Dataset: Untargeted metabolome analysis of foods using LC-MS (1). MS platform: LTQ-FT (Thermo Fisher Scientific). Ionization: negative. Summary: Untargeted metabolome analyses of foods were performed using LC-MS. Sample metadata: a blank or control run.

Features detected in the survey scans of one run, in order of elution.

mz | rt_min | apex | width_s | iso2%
864.405 | 95.88 | 1.9e3 | 22 | -
799.432 | 95.88 | 1.7e3 | 13 | -
491.134 | 95.88 | 1.6e3 | 22 | -
794.442 | 95.88 | 1.4e3 | 19 | -
514.165 | 95.88 | 1.3e3 | 19 | -
570.105 | 95.88 | 1.3e3 | 25 | -
844.398 | 95.88 | 1.3e3 | 19 | -
502.222 | 95.88 | 1.2e3 | 29 | -
584.129 | 95.88 | 1.1e3 | 19 | -
582.132 | 95.88 | 1.1e3 | 25 | -
556.107 | 95.88 | 9.8e2 | 25 | -
570.200 | 95.88 | 9.7e2 | 19 | -
877.390 | 95.88 | 8.7e2 | 19 | -
560.171 | 95.88 | 8.1e2 | 16 | -
620.181 | 95.88 | 7.4e2 | 16 | -
690.563 | 95.93 | 1.9e3 | 22 | -
552.430 | 96.03 | 1.3e3 | 40 | -
431.242 | 96.03 | 1.1e3 | 109 | -
315.254 | 96.14 | 2.5e3 | 50 | -
690.533 | 96.14 | 2.2e3 | 26 | -
613.809 | 96.14 | 2.0e3 | 26 | -
789.180 | 96.14 | 1.6e3 | 32 | -
424.949 | 96.14 | 1.2e3 | 38 | -
287.223 | 96.14 | 8.7e2 | 56 | -
502.209 | 96.14 | 7.7e2 | 45 | -
575.321 | 96.14 | 7.3e2 | 81 | -
403.253 | 96.20 | 1.8e3 | 130 | -
225.223 | 96.20 | 1.5e3 | 43 | -
394.576 | 96.20 | 9.7e2 | 18 | -
460.377 | 96.31 | 1.6e3 | 28 | -
502.226 | 96.31 | 1.5e3 | 19 | -
1104.874 | 96.31 | 1.4e3 | 25 | -
454.275 | 96.31 | 1.1e3 | 31 | -
480.814 | 96.31 | 9.5e2 | 34 | -
844.095 | 96.31 | 8.3e2 | 47 | -
504.110 | 96.36 | 2.5e3 | 15 | -
524.117 | 96.36 | 2.5e3 | 21 | -
780.463 | 96.36 | 2.5e3 | 15 | -
522.120 | 96.36 | 2.4e3 | 25 | -
500.123 | 96.36 | 1.9e3 | 18 | -
470.148 | 96.36 | 1.8e3 | 18 | -
848.428 | 96.36 | 1.5e3 | 18 | -
598.107 | 96.36 | 1.5e3 | 21 | -
582.132 | 96.36 | 1.5e3 | 15 | -
858.439 | 96.36 | 1.4e3 | 25 | -
502.120 | 96.36 | 1.2e3 | 18 | -
516.162 | 96.36 | 1.1e3 | 18 | -
584.129 | 96.36 | 1.0e3 | 18 | -
554.110 | 96.36 | 1.0e3 | 27 | -
846.415 | 96.36 | 1.0e3 | 18 | -
820.429 | 96.36 | 9.1e2 | 14 | -
564.727 | 96.36 | 8.6e2 | 37 | -
1088.762 | 96.36 | 8.4e2 | 18 | -
451.075 | 96.36 | 8.3e2 | 34 | -
468.133 | 96.36 | 8.3e2 | 21 | -
894.399 | 96.36 | 8.1e2 | 18 | -
450.226 | 96.36 | 7.2e2 | 30 | -
826.432 | 96.40 | 2.5e3 | 15 | 43
812.408 | 96.40 | 2.3e3 | 11 | 95
564.120 | 96.40 | 2.1e3 | 15 | -
481.136 | 96.40 | 2.0e3 | 72 | -
506.107 | 96.40 | 1.9e3 | 18 | -
800.447 | 96.40 | 1.9e3 | 15 | -
554.136 | 96.40 | 1.8e3 | 15 | -
804.471 | 96.40 | 1.7e3 | 15 | -
486.143 | 96.40 | 1.7e3 | 21 | -
613.697 | 96.40 | 1.7e3 | 66 | -
854.454 | 96.40 | 1.6e3 | 12 | -
920.728 | 96.40 | 1.5e3 | 22 | -
700.441 | 96.40 | 1.5e3 | 17 | -
790.492 | 96.40 | 1.5e3 | 15 | -
850.426 | 96.40 | 1.4e3 | 12 | -
566.118 | 96.40 | 1.4e3 | 15 | -
872.419 | 96.40 | 1.2e3 | 18 | -
368.299 | 96.40 | 1.2e3 | 25 | -
520.218 | 96.40 | 1.2e3 | 18 | -
488.137 | 96.40 | 1.2e3 | 27 | -
472.145 | 96.40 | 1.2e3 | 18 | -
812.452 | 96.40 | 1.2e3 | 15 | -
560.134 | 96.40 | 1.1e3 | 11 | -
574.177 | 96.40 | 1.1e3 | 11 | -
518.092 | 96.40 | 1.1e3 | 28 | -
500.159 | 96.40 | 1.1e3 | 11 | -
540.094 | 96.40 | 1.1e3 | 56 | -
802.422 | 96.40 | 9.6e2 | 17 | -
508.103 | 96.40 | 9.4e2 | 30 | -
868.469 | 96.40 | 9.1e2 | 15 | -
520.343 | 96.40 | 8.5e2 | 66 | -
1110.761 | 96.40 | 8.1e2 | 21 | -
516.231 | 96.40 | 8.0e2 | 43 | -
536.125 | 96.40 | 8.0e2 | 30 | -
1124.738 | 96.45 | 2.2e3 | 21 | -
690.412 | 96.45 | 2.2e3 | 21 | -
845.089 | 96.45 | 1.9e3 | 28 | -
518.840 | 96.45 | 1.8e3 | 34 | -
483.727 | 96.45 | 1.6e3 | 75 | -
751.782 | 96.45 | 1.5e3 | 27 | -
840.411 | 96.45 | 1.5e3 | 24 | -
570.163 | 96.45 | 1.4e3 | 18 | -
812.482 | 96.45 | 1.4e3 | 15 | -
450.509 | 96.45 | 1.4e3 | 27 | -
559.450 | 96.45 | 1.3e3 | 37 | -
519.591 | 96.45 | 1.2e3 | 30 | -
556.183 | 96.45 | 1.0e3 | 18 | -
789.217 | 96.50 | 1.9e3 | 31 | -
613.845 | 96.55 | 2.4e3 | 18 | -
611.472 | 96.60 | 2.3e3 | 43 | -
397.255 | 96.65 | 2.2e3 | 86 | -
339.216 | 96.65 | 2.1e3 | 18 | -
358.250 | 96.65 | 9.5e2 | 59 | -
426.244 | 96.65 | 7.9e2 | 107 | -
647.493 | 96.71 | 2.5e3 | 47 | -
690.554 | 96.71 | 2.3e3 | 22 | -
789.201 | 96.71 | 1.9e3 | 16 | -
690.525 | 96.76 | 1.6e3 | 22 | -
565.446 | 96.76 | 1.2e3 | 35 | -
643.461 | 96.76 | 1.0e3 | 35 | -
329.187 | 96.76 | 8.6e2 | 38 | -
661.473 | 96.76 | 8.1e2 | 41 | -
633.514 | 96.81 | 2.1e3 | 49 | -
340.240 | 96.81 | 1.3e3 | 31 | -
444.228 | 96.81 | 9.0e2 | 128 | -
679.501 | 96.87 | 2.3e3 | 43 | -
339.200 | 96.87 | 2.0e3 | 113 | -
629.482 | 96.87 | 1.0e3 | 50 | -
412.156 | 96.87 | 7.7e2 | 44 | -
339.216 | 96.92 | 2.4e3 | 25 | -
613.807 | 96.92 | 1.6e3 | 22 | -
789.182 | 96.92 | 1.5e3 | 22 | -
615.503 | 96.92 | 8.4e2 | 52 | -
394.598 | 96.92 | 8.3e2 | 63 | -
444.246 | 96.92 | 7.2e2 | 13 | -
552.470 | 96.97 | 1.2e3 | 35 | -
394.623 | 96.97 | 1.1e3 | 25 | -
424.978 | 96.97 | 1.0e3 | 25 | -
460.392 | 96.97 | 8.4e2 | 28 | -
502.246 | 96.97 | 7.5e2 | 22 | -
460.385 | 97.03 | 9.8e2 | 25 | -
782.454 | 97.08 | 2.0e3 | 15 | -
524.118 | 97.08 | 1.9e3 | 18 | -
486.144 | 97.08 | 1.7e3 | 18 | -
812.407 | 97.08 | 1.5e3 | 15 | 74
780.462 | 97.08 | 1.5e3 | 18 | -
848.429 | 97.08 | 1.4e3 | 12 | -
536.125 | 97.08 | 1.1e3 | 18 | -
826.433 | 97.08 | 1.0e3 | 15 | -
564.121 | 97.08 | 1.0e3 | 22 | -
700.441 | 97.08 | 9.8e2 | 12 | -
533.134 | 97.08 | 8.8e2 | 22 | -
506.107 | 97.13 | 2.5e3 | 18 | -
504.110 | 97.13 | 2.4e3 | 18 | -
690.586 | 97.13 | 2.2e3 | 32 | -
804.506 | 97.13 | 2.1e3 | 15 | -
536.099 | 97.13 | 2.1e3 | 18 | -
522.120 | 97.13 | 2.0e3 | 18 | -
514.165 | 97.13 | 2.0e3 | 15 | -
794.442 | 97.13 | 1.9e3 | 15 | -
456.150 | 97.13 | 1.9e3 | 15 | -
613.860 | 97.13 | 1.8e3 | 25 | -
844.398 | 97.13 | 1.8e3 | 15 | 55
613.869 | 97.13 | 1.8e3 | 32 | -
844.460 | 97.13 | 1.7e3 | 12 | -
854.490 | 97.13 | 1.7e3 | 15 | -
568.108 | 97.13 | 1.6e3 | 15 | -
620.182 | 97.13 | 1.5e3 | 15 | -
524.194 | 97.13 | 1.3e3 | 22 | -
1381.136 | 97.13 | 1.3e3 | 28 | -
690.413 | 97.13 | 1.3e3 | 25 | -
802.421 | 97.13 | 1.3e3 | 15 | -
570.199 | 97.13 | 1.3e3 | 18 | -
570.105 | 97.13 | 1.2e3 | 22 | -
566.118 | 97.13 | 1.2e3 | 15 | -
596.111 | 97.13 | 1.2e3 | 15 | -
1088.798 | 97.13 | 1.1e3 | 18 | -
394.630 | 97.13 | 1.1e3 | 32 | -
556.108 | 97.13 | 8.5e2 | 15 | -
468.133 | 97.13 | 7.9e2 | 19 | -
568.090 | 97.13 | 7.9e2 | 22 | -
812.482 | 97.13 | 7.7e2 | 15 | -
285.244 | 97.18 | 2.5e3 | 168 | -
424.963 | 97.18 | 1.5e3 | 54 | -
394.611 | 97.18 | 1.4e3 | 19 | -
241.181 | 97.18 | 1.0e3 | 72 | -
502.229 | 97.18 | 9.2e2 | 103 | -
444.246 | 97.28 | 8.0e2 | 41 | -
454.274 | 97.34 | 9.0e2 | 45 | -
394.608 | 97.45 | 1.1e3 | 19 | -
339.200 | 97.56 | 1.8e3 | 22 | -
568.108 | 97.56 | 1.7e3 | 25 | -
524.117 | 97.56 | 1.7e3 | 22 | -
864.404 | 97.56 | 1.7e3 | 12 | -
844.399 | 97.56 | 1.6e3 | 16 | -
570.105 | 97.56 | 1.3e3 | 29 | -
800.447 | 97.56 | 1.1e3 | 16 | -
602.172 | 97.56 | 9.2e2 | 19 | -
568.090 | 97.56 | 9.2e2 | 16 | -
566.118 | 97.56 | 8.8e2 | 19 | -
570.087 | 97.56 | 7.3e2 | 16 | -
613.832 | 97.60 | 2.6e3 | 57 | -
812.408 | 97.60 | 2.4e3 | 12 | 35
862.409 | 97.60 | 2.3e3 | 25 | -
514.165 | 97.60 | 2.3e3 | 19 | -
1088.799 | 97.60 | 2.1e3 | 16 | -
538.097 | 97.60 | 2.1e3 | 22 | -
794.442 | 97.60 | 2.0e3 | 22 | 38
780.463 | 97.60 | 1.9e3 | 22 | -
570.199 | 97.60 | 1.7e3 | 16 | -
524.194 | 97.60 | 1.6e3 | 12 | -
554.136 | 97.60 | 1.6e3 | 16 | -
620.182 | 97.60 | 1.6e3 | 19 | -
876.389 | 97.60 | 1.6e3 | 16 | -
564.121 | 97.60 | 1.5e3 | 19 | -
560.170 | 97.60 | 1.3e3 | 22 | -
848.430 | 97.60 | 1.3e3 | 28 | -
846.394 | 97.60 | 1.3e3 | 16 | -
1092.750 | 97.60 | 1.2e3 | 19 | -
858.438 | 97.60 | 1.2e3 | 16 | -
488.136 | 97.60 | 1.1e3 | 22 | -
826.434 | 97.60 | 1.0e3 | 19 | -
826.446 | 97.60 | 1.0e3 | 25 | -
812.481 | 97.60 | 1.0e3 | 35 | 60
470.149 | 97.60 | 9.7e2 | 19 | -
850.425 | 97.60 | 9.6e2 | 22 | -
516.162 | 97.60 | 8.0e2 | 19 | -
526.114 | 97.60 | 7.9e2 | 19 | -
748.418 | 97.60 | 7.8e2 | 38 | -
500.159 | 97.60 | 7.7e2 | 32 | -
808.458 | 97.60 | 7.6e2 | 16 | -
556.107 | 97.60 | 7.4e2 | 22 | -
520.341 | 97.66 | 1.0e3 | 25 | -
690.546 | 97.71 | 2.3e3 | 35 | -
613.821 | 97.71 | 2.2e3 | 29 | -
789.192 | 97.71 | 1.7e3 | 35 | -
552.443 | 97.71 | 1.5e3 | 64 | -
424.958 | 97.71 | 1.2e3 | 58 | -
394.604 | 97.71 | 1.2e3 | 29 | -
460.370 | 97.71 | 9.3e2 | 61 | -
789.205 | 97.76 | 2.2e3 | 47 | -
500.123 | 97.76 | 1.2e3 | 35 | -
394.610 | 97.76 | 1.1e3 | 19 | -
1113.062 | 97.76 | 7.9e2 | 32 | -
454.274 | 97.76 | 7.6e2 | 38 | -
502.217 | 97.76 | 7.4e2 | 35 | -
424.968 | 97.81 | 9.7e2 | 57 | -
690.564 | 97.87 | 2.1e3 | 19 | -
197.191 | 97.87 | 7.8e2 | 77 | -
460.383 | 97.87 | 7.6e2 | 32 | -
394.620 | 97.92 | 1.2e3 | 71 | -
920.754 | 97.92 | 8.1e2 | 13 | -
690.581 | 98.03 | 2.3e3 | 35 | -
789.233 | 98.03 | 1.9e3 | 26 | -
394.624 | 98.03 | 1.1e3 | 29 | -
502.244 | 98.03 | 8.4e2 | 42 | -
613.852 | 98.08 | 2.3e3 | 29 | -
552.467 | 98.08 | 1.5e3 | 35 | -
424.979 | 98.08 | 1.2e3 | 23 | -
799.107 | 98.14 | 8.5e2 | 13 | -
690.553 | 98.19 | 1.8e3 | 23 | -
313.239 | 98.19 | 1.6e3 | 135 | -
447.065 | 98.19 | 7.9e2 | 33 | -
613.841 | 98.25 | 2.1e3 | 79 | -
750.128 | 98.25 | 1.8e3 | 26 | 46
491.134 | 98.25 | 1.4e3 | 23 | -
690.569 | 98.30 | 2.4e3 | 42 | -
613.840 | 98.30 | 2.2e3 | 74 | -
789.221 | 98.30 | 1.8e3 | 39 | -
737.508 | 98.30 | 1.1e3 | 65 | -
326.188 | 98.30 | 8.7e2 | 86 | -
460.383 | 98.30 | 8.6e2 | 75 | -
1104.893 | 98.30 | 8.2e2 | 43 | -
454.273 | 98.30 | 7.5e2 | 65 | -
705.499 | 98.35 | 1.0e3 | 52 | -
197.191 | 98.41 | 8.0e2 | 29 | -
515.264 | 98.41 | 7.3e2 | 136 | -
269.212 | 98.46 | 1.2e3 | 77 | -
444.246 | 98.46 | 9.2e2 | 58 | -
225.223 | 98.57 | 1.6e3 | 75 | -
312.172 | 98.57 | 9.2e2 | 279 | -
424.970 | 98.63 | 1.1e3 | 46 | -
394.614 | 98.63 | 1.0e3 | 46 | -
677.541 | 98.63 | 7.6e2 | 36 | -
613.860 | 98.68 | 2.2e3 | 36 | -
424.981 | 98.68 | 1.2e3 | 23 | -
1381.104 | 98.79 | 1.1e3 | 53 | -
552.445 | 98.85 | 1.0e3 | 40 | -
394.606 | 98.85 | 8.5e2 | 23 | -
789.210 | 98.96 | 1.4e3 | 23 | -
383.242 | 98.96 | 8.6e2 | 101 | -
1381.175 | 99.01 | 1.0e3 | 26 | -
444.246 | 99.07 | 1.0e3 | 33 | -
424.989 | 99.07 | 1.0e3 | 49 | -
920.786 | 99.07 | 8.4e2 | 33 | -
394.628 | 99.12 | 1.0e3 | 36 | -
409.263 | 99.12 | 8.4e2 | 108 | -
254.257 | 99.12 | 7.8e2 | 145 | -
339.291 | 99.18 | 9.7e2 | 23 | -
690.552 | 99.23 | 1.4e3 | 26 | -
444.246 | 99.29 | 1.2e3 | 26 | -
340.240 | 99.29 | 9.8e2 | 82 | -
454.275 | 99.34 | 8.7e2 | 92 | -
574.328 | 99.34 | 7.3e2 | 82 | -
552.482 | 99.45 | 1.4e3 | 49 | -
733.138 | 99.67 | 7.2e2 | 13 | -
690.552 | 99.72 | 2.2e3 | 16 | -
677.546 | 99.72 | 1.3e3 | 62 | -
447.065 | 99.72 | 1.1e3 | 29 | -
373.046 | 99.72 | 8.2e2 | 20 | -
552.473 | 99.78 | 1.4e3 | 39 | -
460.397 | 99.78 | 9.1e2 | 49 | -
854.490 | 99.83 | 1.7e3 | 22 | -
826.449 | 99.83 | 1.0e3 | 19 | -
1088.799 | 99.88 | 1.1e3 | 32 | -
444.246 | 99.88 | 1.0e3 | 29 | -
780.463 | 99.88 | 1.0e3 | 33 | -
1081.769 | 99.88 | 9.9e2 | 34 | -
812.481 | 99.88 | 8.0e2 | 34 | 60
920.758 | 99.93 | 1.0e3 | 26 | -
454.274 | 100.04 | 1.3e3 | 13 | -
470.217 | 100.04 | 7.4e2 | 80 | -
502.242 | 100.15 | 1.2e3 | 24 | -
344.271 | 100.15 | 1.1e3 | 39 | -
680.959 | 100.15 | 7.3e2 | 12 | -
742.534 | 100.19 | 1.2e3 | 49 | -
424.989 | 100.19 | 1.1e3 | 20 | -
426.244 | 100.19 | 1.0e3 | 33 | -
341.216 | 100.19 | 9.1e2 | 74 | -
462.238 | 100.24 | 2.2e3 | 22 | -
920.779 | 100.24 | 2.1e3 | 19 | -
368.319 | 100.24 | 1.3e3 | 25 | -
496.350 | 100.24 | 1.3e3 | 11 | -
737.491 | 100.24 | 1.2e3 | 16 | -
429.214 | 100.24 | 9.1e2 | 24 | -
1165.994 | 100.24 | 8.2e2 | 34 | -
329.252 | 100.24 | 8.2e2 | 21 | -
558.585 | 100.24 | 8.1e2 | 24 | -
448.262 | 100.24 | 7.9e2 | 24 | -
568.109 | 100.24 | 7.6e2 | 22 | -
784.427 | 100.24 | 7.3e2 | 51 | -
520.090 | 100.24 | 7.2e2 | 25 | -
801.531 | 100.28 | 1.3e3 | 59 | -
367.195 | 100.28 | 1.0e3 | 97 | -
518.264 | 100.28 | 1.0e3 | 25 | -
958.410 | 100.28 | 9.1e2 | 41 | -
733.531 | 100.28 | 9.1e2 | 22 | -
738.948 | 100.28 | 8.5e2 | 44 | -
303.200 | 100.28 | 8.5e2 | 22 | -
464.236 | 100.28 | 7.8e2 | 24 | -
517.348 | 100.33 | 1.5e3 | 292 | -
517.244 | 100.33 | 1.4e3 | 186 | -
456.151 | 100.33 | 1.3e3 | 204 | -
459.219 | 100.33 | 1.3e3 | 53 | -
676.529 | 100.33 | 1.1e3 | 29 | -
421.245 | 100.33 | 1.1e3 | 53 | -
749.429 | 100.33 | 8.6e2 | 31 | -
443.234 | 100.33 | 7.5e2 | 13 | -
424.981 | 100.37 | 2.4e3 | 16 | -
674.130 | 100.37 | 2.3e3 | 11 | -
520.341 | 100.37 | 2.2e3 | 53 | -
375.258 | 100.37 | 2.0e3 | 128 | -
446.225 | 100.37 | 1.8e3 | 32 | -
285.029 | 100.37 | 1.6e3 | 100 | -
329.234 | 100.37 | 1.6e3 | 166 | -
326.188 | 100.37 | 1.6e3 | 167 | -
563.250 | 100.37 | 1.4e3 | 70 | -
518.965 | 100.37 | 1.4e3 | 292 | -
509.202 | 100.37 | 1.2e3 | 53 | -
480.815 | 100.37 | 1.1e3 | 28 | -
679.502 | 100.37 | 1.1e3 | 36 | -
489.323 | 100.37 | 1.0e3 | 11 | -
779.519 | 100.37 | 7.8e2 | 36 | -
438.253 | 100.41 | 1.4e3 | 56 | -
453.253 | 100.41 | 1.3e3 | 42 | -
330.980 | 100.41 | 1.3e3 | 118 | -
545.211 | 100.41 | 1.1e3 | 49 | -
491.210 | 100.41 | 1.1e3 | 32 | -
1365.984 | 100.41 | 1.1e3 | 29 | -
527.291 | 100.41 | 9.7e2 | 21 | -
747.529 | 100.41 | 9.2e2 | 55 | -
475.233 | 100.46 | 2.5e3 | 72 | -
471.183 | 100.46 | 2.0e3 | 107 | -
581.187 | 100.46 | 1.6e3 | 29 | -
385.206 | 100.46 | 1.5e3 | 94 | -
373.213 | 100.46 | 1.4e3 | 33 | -
455.277 | 100.46 | 1.1e3 | 13 | -
507.223 | 100.46 | 1.1e3 | 33 | -
361.278 | 100.46 | 1.1e3 | 48 | -
426.217 | 100.46 | 1.1e3 | 45 | -
501.212 | 100.46 | 9.1e2 | 21 | -
502.234 | 100.50 | 2.4e3 | 45 | -
647.530 | 100.50 | 1.9e3 | 24 | -
693.517 | 100.50 | 1.8e3 | 32 | -
389.274 | 100.50 | 1.8e3 | 149 | -
413.250 | 100.50 | 1.7e3 | 69 | -
395.240 | 100.50 | 1.6e3 | 176 | -
487.233 | 100.50 | 1.6e3 | 56 | -
345.229 | 100.50 | 1.4e3 | 182 | -
563.544 | 100.50 | 1.2e3 | 280 | -
317.216 | 100.50 | 1.1e3 | 83 | -
427.175 | 100.50 | 1.1e3 | 29 | -
559.889 | 100.50 | 9.5e2 | 30 | -
